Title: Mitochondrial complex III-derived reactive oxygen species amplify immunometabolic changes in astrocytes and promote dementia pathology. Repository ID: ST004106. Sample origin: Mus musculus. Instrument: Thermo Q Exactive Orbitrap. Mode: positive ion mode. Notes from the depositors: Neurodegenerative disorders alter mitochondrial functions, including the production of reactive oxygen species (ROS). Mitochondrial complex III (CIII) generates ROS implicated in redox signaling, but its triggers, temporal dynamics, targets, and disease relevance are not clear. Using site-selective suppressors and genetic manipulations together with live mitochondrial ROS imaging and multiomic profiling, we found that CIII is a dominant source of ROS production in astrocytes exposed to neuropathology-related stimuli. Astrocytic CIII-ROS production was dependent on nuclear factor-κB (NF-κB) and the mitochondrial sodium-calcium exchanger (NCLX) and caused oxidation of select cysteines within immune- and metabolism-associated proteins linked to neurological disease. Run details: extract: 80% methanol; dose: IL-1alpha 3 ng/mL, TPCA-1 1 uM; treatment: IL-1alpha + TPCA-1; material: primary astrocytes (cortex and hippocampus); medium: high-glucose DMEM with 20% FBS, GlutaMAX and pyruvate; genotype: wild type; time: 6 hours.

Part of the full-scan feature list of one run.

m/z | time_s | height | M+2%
199.043 | 711 | 1.8e6 | -
89.107 | 711 | 5.7e5 | -
164.055 | 713 | 7.1e6 | 1
234.077 | 714 | 4.9e5 | -
310.112 | 715 | 1.1e6 | -
203.052 | 715 | 4.8e5 | -
277.139 | 716 | 3.7e6 | 1
283.045 | 716 | 1.2e6 | -
160.075 | 716 | 8.2e5 | -
276.155 | 716 | 6.8e5 | -
164.008 | 716 | 5.9e5 | -
142.026 | 718 | 7.6e6 | 1
195.003 | 718 | 4.9e5 | -
173.021 | 719 | 2.1e6 | -
120.065 | 719 | 1.4e6 | -
268.102 | 719 | 4.8e5 | -
242.077 | 720 | 8.0e6 | -
292.113 | 720 | 1.5e6 | -
235.092 | 721 | 4.0e6 | 1
353.061 | 722 | 1.5e6 | -
223.074 | 722 | 1.4e6 | -
260.196 | 724 | 6.6e5 | -
83.060 | 726 | 3.0e6 | -
132.077 | 726 | 2.3e6 | -
470.143 | 726 | 1.3e6 | 4
234.025 | 726 | 1.1e6 | -
634.113 | 726 | 9.4e5 | 6
212.043 | 727 | 4.2e7 | 1
423.078 | 727 | 4.8e6 | 3
445.060 | 727 | 5.9e5 | -
206.077 | 731 | 8.3e5 | -
615.153 | 731 | 8.0e5 | 6
324.058 | 731 | 5.4e5 | -
819.123 | 731 | 4.8e5 | -
337.171 | 732 | 4.1e6 | 2
309.165 | 732 | 1.1e6 | -
608.087 | 735 | 4.1e6 | 5
625.114 | 735 | 8.6e5 | 7
630.070 | 736 | 5.8e5 | -
249.053 | 737 | 3.0e6 | 4
428.036 | 738 | 2.3e6 | 3
499.115 | 738 | 6.2e5 | 8
335.073 | 738 | 4.9e5 | -
204.086 | 740 | 2.9e7 | 1
186.076 | 740 | 8.9e6 | 1
138.055 | 740 | 4.0e6 | -
144.065 | 740 | 2.0e6 | -
168.065 | 740 | 1.5e6 | -
126.055 | 740 | 1.0e6 | -
243.073 | 741 | 7.1e5 | -
140.010 | 743 | 3.3e6 | 1
196.961 | 743 | 1.2e6 | -
116.011 | 743 | 7.6e5 | -
98.984 | 744 | 2.2e6 | -
414.883 | 744 | 1.7e6 | 11
357.933 | 744 | 9.6e5 | 14
433.886 | 746 | 1.7e6 | 2
400.900 | 746 | 1.0e6 | -
192.032 | 747 | 3.7e7 | 5
146.027 | 747 | 6.0e6 | 5
416.859 | 749 | 4.6e6 | -
336.893 | 749 | 1.4e6 | -
114.091 | 749 | 1.0e6 | -
144.982 | 752 | 8.3e5 | -
148.060 | 759 | 2.7e6 | -
243.026 | 759 | 7.5e5 | -
83.060 | 761 | 2.4e6 | -
291.129 | 765 | 4.2e6 | 1
438.841 | 766 | 1.3e6 | 3
324.128 | 766 | 5.1e5 | -
243.074 | 767 | 5.4e5 | -
186.016 | 780 | 1.4e6 | -
427.094 | 780 | 4.8e5 | 8
310.112 | 781 | 2.5e6 | 2
130.050 | 782 | 2.6e6 | -
309.128 | 782 | 6.6e5 | -
147.076 | 784 | 7.5e6 | -
148.060 | 784 | 5.0e6 | 3
132.077 | 784 | 2.7e6 | -
258.109 | 784 | 1.8e6 | -
162.076 | 784 | 1.3e6 | -
104.107 | 784 | 9.7e5 | -
114.066 | 784 | 7.8e5 | -
203.150 | 786 | 1.6e6 | -
725.924 | 789 | 1.1e6 | 16
627.948 | 792 | 1.5e6 | 18
206.077 | 792 | 1.3e6 | 16
546.998 | 792 | 6.6e5 | 16
525.029 | 792 | 5.7e5 | -
508.002 | 793 | 1.8e7 | 3
570.998 | 793 | 5.4e6 | 15
212.095 | 793 | 4.7e6 | 5
529.970 | 793 | 4.0e6 | 16
83.060 | 793 | 2.6e6 | -
165.051 | 793 | 2.3e6 | 14
136.062 | 795 | 2.4e6 | -
760.583 | 795 | 6.6e5 | 17
584.087 | 797 | 2.8e6 | 5
83.060 | 797 | 2.6e6 | -
405.008 | 798 | 2.3e6 | 3
422.035 | 799 | 1.7e6 | 3
277.102 | 809 | 9.8e5 | -
83.060 | 820 | 2.2e6 | -
274.014 | 821 | 5.5e5 | 5
613.158 | 826 | 9.0e6 | 10
635.140 | 826 | 9.7e5 | 10
309.094 | 826 | 6.0e5 | -
189.159 | 827 | 3.6e6 | -
83.060 | 827 | 2.3e6 | -
307.083 | 827 | 6.2e5 | -
187.000 | 832 | 1.0e6 | -
208.982 | 833 | 5.4e5 | -
355.018 | 852 | 8.8e5 | 3
502.001 | 866 | 2.6e6 | 3
484.975 | 866 | 1.6e6 | 4
547.971 | 866 | 8.3e5 | 14
168.989 | 866 | 6.0e5 | -
133.097 | 879 | 2.7e6 | -
483.991 | 879 | 2.0e6 | 3
116.070 | 879 | 1.4e6 | -
83.060 | 882 | 1.6e6 | -
215.016 | 890 | 7.7e5 | -
316.051 | 890 | 5.1e5 | 12
104.070 | 895 | 1.1e6 | -
161.128 | 903 | 8.7e6 | -
144.102 | 903 | 1.2e6 | -
246.181 | 910 | 2.0e6 | -
142.948 | 910 | 4.8e5 | -
523.997 | 924 | 1.3e6 | 4
147.106 | 941 | 5.8e5 | -
147.108 | 943 | 6.8e5 | -
84.081 | 944 | 9.9e5 | -
293.217 | 944 | 5.6e5 | -
147.112 | 946 | 1.0e8 | -
130.086 | 946 | 2.2e7 | -
131.089 | 946 | 1.5e6 | -
169.094 | 946 | 1.4e6 | -
129.102 | 946 | 1.1e6 | -
358.200 | 946 | 7.3e5 | -
598.067 | 946 | 6.1e5 | 5
148.110 | 947 | 7.5e5 | -
118.086 | 951 | 6.4e6 | -
152.047 | 951 | 7.3e5 | -
83.060 | 957 | 1.7e6 | -
175.110 | 965 | 5.3e5 | -
175.111 | 968 | 7.5e5 | -
83.060 | 972 | 1.9e6 | -
158.092 | 973 | 8.2e5 | -
130.097 | 973 | 4.8e5 | -
175.119 | 975 | 1.1e8 | -
176.116 | 976 | 1.6e6 | -
197.100 | 976 | 1.5e6 | -
83.060 | 978 | 1.8e6 | -
175.111 | 978 | 7.8e5 | -
295.077 | 978 | 5.3e5 | -
175.112 | 983 | 7.0e5 | -
163.133 | 985 | 3.9e6 | -
123.055 | 985 | 1.1e6 | -
114.091 | 985 | 1.0e6 | -
186.034 | 986 | 6.0e5 | -
126.055 | 991 | 6.4e5 | -
189.134 | 998 | 1.5e6 | -
322.076 | 1012 | 2.5e6 | 2
344.058 | 1012 | 1.5e6 | 2
123.055 | 1042 | 1.0e6 | -
142.948 | 1050 | 6.6e5 | -
